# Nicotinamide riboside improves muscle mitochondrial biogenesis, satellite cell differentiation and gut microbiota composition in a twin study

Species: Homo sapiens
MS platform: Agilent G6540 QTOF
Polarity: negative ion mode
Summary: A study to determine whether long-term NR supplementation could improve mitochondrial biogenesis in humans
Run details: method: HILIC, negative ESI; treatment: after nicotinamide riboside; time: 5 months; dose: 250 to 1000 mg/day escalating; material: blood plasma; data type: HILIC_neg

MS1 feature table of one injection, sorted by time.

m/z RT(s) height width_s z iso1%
715.001 99 8.3e2 24 - -
733.007 99 8.3e2 10 - -
863.010 99 8.1e2 57 - -
798.999 99 8.0e2 27 - -
771.000 99 7.7e2 6 - -
631.001 100 1.0e3 41 - -
520.993 100 9.0e2 9 - -
487.000 100 9.0e2 14 - -
544.999 100 8.6e2 8 - -
304.987 100 7.9e2 16 - -
274.995 100 1.2e3 17 - -
340.999 100 1.0e3 9 - -
709.005 100 9.1e2 13 - -
508.993 100 8.8e2 6 - -
783.002 100 8.4e2 20 - -
675.001 101 9.2e2 49 - -
508.999 101 8.9e2 11 - -
566.999 101 1.1e3 51 - -
523.003 101 1.0e3 7 - -
835.004 101 9.4e2 26 - -
821.011 101 9.0e2 3 - -
302.991 101 8.7e2 10 - -
831.001 101 8.5e2 10 - -
352.996 101 7.9e2 7 - -
650.998 102 9.2e2 6 - -
250.995 102 8.6e2 3 - -
693.013 102 8.0e2 3 - -
538.999 103 1.1e3 24 - -
448.994 103 9.7e2 15 - -
466.997 103 9.4e2 15 - -
655.002 103 8.7e2 13 - -
410.989 103 8.5e2 6 - -
579.010 103 8.6e2 6 - -
607.001 103 8.5e2 47 - -
306.993 103 7.8e2 4 - -
542.996 104 9.8e2 6 - -
292.988 104 8.8e2 15 - -
594.992 104 8.6e2 10 - -
591.002 104 8.0e2 17 - -
839.007 104 7.9e2 16 - -
821.004 104 7.8e2 7 - -
396.993 105 1.1e3 14 - -
362.992 105 1.1e3 10 - -
455.001 105 8.8e2 18 - -
713.006 105 8.0e2 7 - -
616.989 105 7.9e2 12 - -
186.103 105 1.2e3 28 - -
526.997 105 1.0e3 16 - -
423.000 105 9.7e2 15 - -
777.011 105 7.8e2 9 - -
346.994 106 1.1e3 13 - -
622.997 106 1.0e3 39 - -
439.000 106 9.4e2 11 - -
722.998 106 8.5e2 16 - -
334.996 106 8.1e2 6 - -
793.007 106 8.1e2 10 - -
390.994 106 1.0e3 3 - -
575.000 106 9.1e2 12 - -
247.001 106 8.5e2 7 - -
803.006 106 8.0e2 38 - -
402.992 107 9.7e2 7 - -
751.004 107 8.1e2 56 - -
354.989 108 1.2e3 15 - -
572.995 108 1.0e3 17 - -
763.002 108 9.5e2 9 - -
841.010 108 7.9e2 19 - -
486.997 108 1.0e3 8 - -
398.995 108 1.0e3 18 - -
462.999 108 9.8e2 9 - -
619.000 108 9.2e2 9 - -
332.993 108 8.7e2 7 - -
372.991 108 8.3e2 7 - -
688.996 108 7.7e2 15 - -
436.991 109 9.7e2 9 - -
602.998 109 9.5e2 46 - -
394.988 109 9.5e2 17 - -
306.996 109 8.9e2 12 - -
410.992 109 8.6e2 2 - -
612.998 109 8.5e2 19 - -
699.002 109 8.3e2 23 - -
570.998 109 8.2e2 25 - -
697.001 109 7.9e2 10 - -
450.996 109 1.0e3 9 - -
500.996 109 1.0e3 29 - -
721.002 109 9.2e2 53 - -
438.992 109 9.0e2 4 - -
614.999 109 8.9e2 23 - -
550.994 109 8.4e2 8 - -
679.003 109 8.4e2 19 - -
545.001 109 8.2e2 3 - -
492.997 109 8.2e2 7 - -
564.996 110 9.5e2 13 - -
578.997 110 8.7e2 17 - -
528.996 110 8.3e2 22 - -
712.998 110 7.8e2 4 - -
514.998 111 1.2e3 48 - -
494.996 111 9.8e2 33 - -
340.999 111 9.7e2 28 - -
733.008 111 9.2e2 9 - -
611.002 111 9.1e2 28 - -
563.000 111 8.8e2 26 - -
598.997 111 8.8e2 25 - -
460.997 111 8.6e2 22 - -
797.003 111 8.6e2 24 - -
392.992 111 8.5e2 5 - -
643.006 111 8.3e2 24 - -
771.007 111 8.0e2 3 - -
549.000 111 1.2e3 42 - -
356.992 111 1.2e3 4 - -
404.993 111 1.1e3 7 - -
392.989 111 1.0e3 28 - -
537.005 111 9.7e2 7 - -
259.002 111 8.4e2 6 - -
364.991 111 8.1e2 10 - -
590.993 112 1.1e3 20 - -
637.002 112 1.0e3 39 - -
286.981 112 9.7e2 7 - -
300.995 112 9.5e2 5 - -
426.990 112 8.9e2 31 - -
652.998 112 8.0e2 23 - -
192.992 112 8.0e2 6 - -
645.002 112 7.9e2 8 - -
386.992 112 1.1e3 15 - -
380.996 112 9.6e2 26 - -
619.008 112 9.2e2 6 - -
739.003 112 8.8e2 20 - -
502.997 112 8.8e2 16 - -
87.009 112 8.1e2 4 - -
390.999 113 1.1e3 23 - -
540.991 113 1.0e3 9 - -
298.995 113 9.9e2 17 - -
753.001 113 9.7e2 13 - -
284.996 113 9.6e2 6 - -
552.996 113 9.5e2 21 - -
703.006 113 9.0e2 25 - -
480.998 113 8.9e2 19 - -
579.000 113 8.2e2 18 - -
747.005 113 8.0e2 12 - -
470.990 113 8.0e2 7 - -
414.998 114 1.2e3 35 - -
546.997 114 9.8e2 12 - -
368.995 114 9.4e2 9 - -
388.999 114 9.3e2 24 - -
592.994 114 9.0e2 11 - -
368.989 114 1.0e3 10 - -
524.997 114 9.9e2 77 - -
442.993 114 8.7e2 9 - -
256.987 114 8.5e2 9 - -
719.003 114 7.8e2 15 - -
294.985 115 1.2e3 8 - -
727.004 115 9.3e2 28 - -
661.000 115 9.1e2 37 - -
587.006 115 8.9e2 5 - -
332.999 116 1.0e3 9 - -
344.985 116 1.0e3 12 - -
647.003 116 9.9e2 14 - -
382.997 116 9.8e2 16 - -
508.996 116 8.6e2 5 - -
667.001 116 8.1e2 7 - -
291.000 116 7.8e2 4 - -
474.996 116 1.2e3 25 - -
518.990 116 9.7e2 17 - -
560.993 116 8.5e2 7 - -
512.995 116 8.2e2 6 - -
717.002 116 7.7e2 28 - -
348.994 116 7.7e2 11 - -
714.999 117 9.3e2 26 - -
372.997 117 9.3e2 11 - -
428.997 117 8.4e2 18 - -
580.994 117 8.0e2 15 - -
785.005 117 7.7e2 37 1 55
396.995 117 9.3e2 10 - -
670.996 117 9.3e2 24 - -
609.004 117 9.0e2 6 - -
763.015 117 8.2e2 6 - -
769.008 117 7.6e2 12 - -
244.987 118 1.2e3 12 - -
356.996 118 1.2e3 7 - -
292.989 118 1.1e3 13 - -
575.002 118 8.8e2 11 - -
707.007 118 7.8e2 10 - -
693.001 118 7.7e2 21 - -
478.998 119 1.0e3 30 - -
466.995 119 9.5e2 26 - -
672.999 119 9.1e2 46 - -
540.998 119 8.9e2 10 - -
288.996 119 8.9e2 4 - -
711.005 119 8.8e2 36 - -
655.002 119 8.8e2 4 - -
736.993 119 8.1e2 12 - -
687.001 119 8.0e2 15 - -
366.992 119 8.0e2 8 - -
777.009 119 7.9e2 6 - -
572.997 119 1.0e3 15 - -
488.995 119 1.0e3 27 - -
633.001 119 9.8e2 23 - -
595.000 119 8.8e2 16 - -
506.995 119 8.8e2 12 - -
450.997 120 1.0e3 8 - -
520.995 120 9.4e2 55 - -
